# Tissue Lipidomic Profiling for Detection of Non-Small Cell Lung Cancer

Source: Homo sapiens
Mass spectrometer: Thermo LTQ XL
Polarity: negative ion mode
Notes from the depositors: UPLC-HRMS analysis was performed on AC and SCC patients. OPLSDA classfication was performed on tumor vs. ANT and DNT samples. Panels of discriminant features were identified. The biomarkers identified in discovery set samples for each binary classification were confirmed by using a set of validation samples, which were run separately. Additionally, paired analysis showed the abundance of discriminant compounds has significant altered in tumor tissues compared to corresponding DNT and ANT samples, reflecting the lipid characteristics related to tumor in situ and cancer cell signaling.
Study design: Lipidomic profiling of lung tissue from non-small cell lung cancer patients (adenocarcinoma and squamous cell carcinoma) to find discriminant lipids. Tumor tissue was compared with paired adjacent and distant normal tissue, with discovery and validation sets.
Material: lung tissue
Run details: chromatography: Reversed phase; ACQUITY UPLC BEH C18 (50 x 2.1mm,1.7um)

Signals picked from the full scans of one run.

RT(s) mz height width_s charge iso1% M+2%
304 685.4830 4.5e5 6 - - -
304 309.1743 4.4e5 17 - - -
304 790.5388 4.4e5 10 1 79 -
304 189.0568 4.0e5 22 - - -
304 501.1637 3.9e5 9 - - -
304 172.0507 3.9e5 69 - - -
304 688.4096 3.9e5 11 - - -
304 485.2737 3.9e5 8 1 44 -
304 209.0630 3.5e5 12 - - -
304 415.1094 3.5e5 13 - - -
304 758.5346 3.5e5 8 - - -
304 752.5256 3.5e5 7 - - -
304 719.4869 3.4e5 9 - - -
304 760.4927 3.4e5 6 - - -
304 728.5325 3.4e5 8 - - -
304 269.0878 3.4e5 8 - - -
304 285.0454 3.3e5 12 - - -
304 1087.6188 3.3e5 9 - - -
304 209.0463 3.3e5 57 - - -
304 242.1759 3.3e5 10 - - -
304 734.4735 3.2e5 8 - - -
304 215.0321 3.2e5 9 - - -
304 155.0352 3.2e5 20 - - -
304 116.9272 3.1e5 17 - - -
304 529.3709 3.1e5 7 - - -
304 310.0895 2.9e5 9 - - -
304 161.0346 2.8e5 54 - - -
304 672.4345 2.8e5 16 - - -
304 1124.6514 2.8e5 7 - - -
304 186.0301 2.7e5 45 - - -
304 264.0773 2.7e5 21 - - -
304 149.0345 2.4e5 37 - - -
304 196.9097 2.4e5 8 - - -
304 101.0230 2.3e5 11 - - -
304 146.0447 2.3e5 9 - - -
304 289.0556 2.3e5 22 - - -
304 223.0621 2.3e5 30 - - -
304 223.0074 2.1e5 21 - - -
304 279.0531 2.0e5 16 - - -
304 1128.6260 2.0e5 6 - - -
304 337.2056 2.0e5 16 - - -
304 459.0600 2.0e5 29 - - -
304 204.0556 1.9e5 11 - - -
304 321.2104 1.9e5 11 - - -
304 191.0454 1.8e5 21 - - -
304 530.2705 1.8e5 9 - - -
304 246.8522 1.8e5 8 - - -
304 126.0184 1.8e5 23 - - -
304 109.9982 1.7e5 31 - - -
304 276.0893 1.6e5 11 - - -
304 1111.6184 1.5e5 10 - - -
304 313.2387 1.5e5 7 - - -
304 317.0504 1.5e5 32 - - -
304 195.8545 1.5e5 9 - - -
304 215.0568 1.4e5 30 - - -
304 645.4782 1.3e5 10 - - -
305 271.1035 5.3e5 12 - - -
305 792.5542 4.9e5 8 - - -
305 206.0712 4.3e5 8 - - -
305 144.0192 4.1e5 299 - - -
305 251.0351 4.0e5 7 - - -
305 353.2005 3.9e5 12 - - -
305 136.0140 3.8e5 40 - - -
305 735.4687 3.6e5 9 - - -
305 709.4822 3.6e5 10 - - -
305 547.1458 3.2e5 8 - - -
305 732.5203 3.2e5 8 - - -
305 804.5202 3.0e5 7 - - -
305 137.0344 3.0e5 11 - - -
305 339.1104 2.8e5 17 - - -
305 544.3506 2.7e5 10 - - -
305 367.1055 2.6e5 11 - - -
305 183.0304 2.5e5 57 - - -
305 256.9551 2.5e5 9 - - -
305 439.1264 2.4e5 11 - - -
305 375.0215 2.2e5 10 - - -
305 200.0458 2.2e5 14 - - -
305 150.0298 2.2e5 25 - - -
305 847.5497 2.0e5 8 - - -
305 360.7148 1.9e5 27 - - -
305 213.0411 1.8e5 24 - - -
305 310.1203 1.8e5 11 - - -
305 845.5327 1.6e5 11 - - -
305 260.9832 1.5e5 13 - - -
306 545.3467 5.4e5 14 1 51 -
306 226.8007 5.2e5 8 - - -
306 269.9600 5.0e5 11 - - -
306 197.8072 4.7e5 11 - - -
306 369.1209 4.5e5 18 - - -
306 764.4827 4.5e5 13 - - -
306 673.4310 4.4e5 18 1 42 -
306 505.3511 4.2e5 15 1 52 -
306 187.9410 3.9e5 15 - - -
306 218.0837 3.7e5 18 - - -
306 124.0061 3.0e5 7 - - -
306 307.0670 2.8e5 16 - - -
306 619.4212 2.8e5 8 - - -
306 261.0594 2.4e5 13 - - -
306 162.0298 2.4e5 38 - - -
306 1108.6557 2.3e5 8 - - -
306 757.5010 2.2e5 6 - - -
306 869.5358 2.1e5 14 - - -
306 734.5228 1.7e5 8 - - -
306 114.9884 1.5e5 25 - - -
306 542.4347 1.4e5 8 - - -
306 166.0170 1.3e5 9 - - -
306 442.1204 1.2e5 22 - - -
308 530.4344 4.9e5 8 - - -
308 135.0188 3.6e5 54 - - -
308 108.0189 3.6e5 28 - - -
308 961.5855 3.3e5 13 1 52 -
308 295.0492 3.1e5 16 - - -
308 313.0598 2.9e5 17 - - -
308 147.0188 2.8e5 56 - - -
308 325.0950 2.6e5 21 - - -
308 139.9977 2.2e5 7 - - -
308 241.0925 1.9e5 13 - - -
308 179.0554 1.9e5 16 - - -
308 139.0137 1.4e5 29 - - -
309 588.4774 4.8e5 8 - - -
309 115.9194 4.5e5 27 - - -
309 134.8934 4.3e5 20 - - -
309 195.0503 3.4e5 13 - - -
309 121.0030 2.5e5 37 - - -
309 138.0184 2.4e5 60 - - -
309 189.0410 2.0e5 35 - - -
309 115.0023 1.6e5 23 - - -
309 115.0194 1.5e5 17 - - -
310 358.9519 5.6e5 12 - - -
310 168.0193 5.2e5 58 - - -
310 589.4798 3.7e5 7 - - -
310 953.5990 3.6e5 13 1 75 -
310 111.0074 2.8e5 25 - - -
310 325.0779 2.6e5 22 - - -
310 165.0183 2.6e5 14 - - -
310 122.0234 2.4e5 213 - - -
310 159.0190 2.1e5 28 - - -
310 360.9542 2.0e5 20 - - -
310 397.1332 1.9e5 16 - - -
310 680.4127 1.5e5 6 - - -
310 154.9975 1.5e5 14 - - -
310 255.0722 1.2e5 5 - - -
310 188.0604 1.0e5 12 - - -
310 745.5514 9.3e4 21 - - -
311 133.0130 4.6e5 21 - - -
311 352.9533 3.0e5 20 - - -
311 315.0555 2.8e5 18 - - -
311 356.9512 2.7e5 22 - - -
311 323.0791 2.6e5 9 - - -
311 666.4930 2.3e5 16 - - -
311 531.4385 2.0e5 6 - - -
311 357.9527 1.9e5 22 - - -
311 152.0342 1.5e5 31 - - -
311 399.1316 1.4e5 17 - - -
311 585.3612 1.3e5 8 - - -
311 239.0571 1.1e5 37 - - -
311 202.0251 1.1e5 15 - - -
311 129.0544 1.1e5 18 - - -
311 197.0658 1.1e5 93 - - -
311 156.0302 1.0e5 18 - - -
311 236.0573 1.0e5 40 - - -
312 248.0822 5.5e5 24 - - -
312 129.0180 4.4e5 26 - - -
312 585.3295 4.3e5 16 1 49 -
312 245.0706 3.6e5 18 - - -
312 180.8586 3.3e5 30 - - -
312 160.0142 2.1e5 36 - - -
312 354.9517 2.0e5 8 - - -
312 177.0296 1.9e5 40 - - -
312 136.9980 1.8e5 18 - - -
312 210.8481 1.7e5 20 - - -
312 163.0139 1.7e5 18 - - -
312 886.5835 1.4e5 12 - - -
312 176.8581 1.4e5 20 - - -
312 262.7688 1.3e5 10 - - -
312 186.0665 1.3e5 40 - - -
312 293.0686 1.2e5 16 - - -
312 214.8509 9.5e4 21 - - -
313 693.4716 5.6e5 10 1 46 -
313 221.0118 2.0e5 24 - - -
313 135.9698 1.8e5 14 - - -
313 323.1157 1.8e5 15 - - -
313 473.2828 1.8e5 23 - - -
313 277.0735 1.4e5 14 - - -
313 212.0572 1.2e5 16 - - -
313 100.9322 1.1e5 13 - - -
313 189.0297 1.0e5 20 - - -
313 196.0508 9.9e4 47 - - -
315 179.8594 1.9e5 7 - - -
315 633.4775 1.7e5 9 - - -
315 224.0572 1.3e5 9 - - -
315 175.0614 1.2e5 41 - - -
315 292.0551 1.0e5 38 - - -
315 210.0666 9.4e4 9 - - -
315 124.0027 8.3e4 21 - - -
316 158.9744 5.5e5 29 - - -
316 301.0849 5.3e5 29 - - -
316 136.8905 1.9e5 22 - - -
316 212.8490 1.9e5 21 - - -
316 300.0886 1.5e5 27 - - -
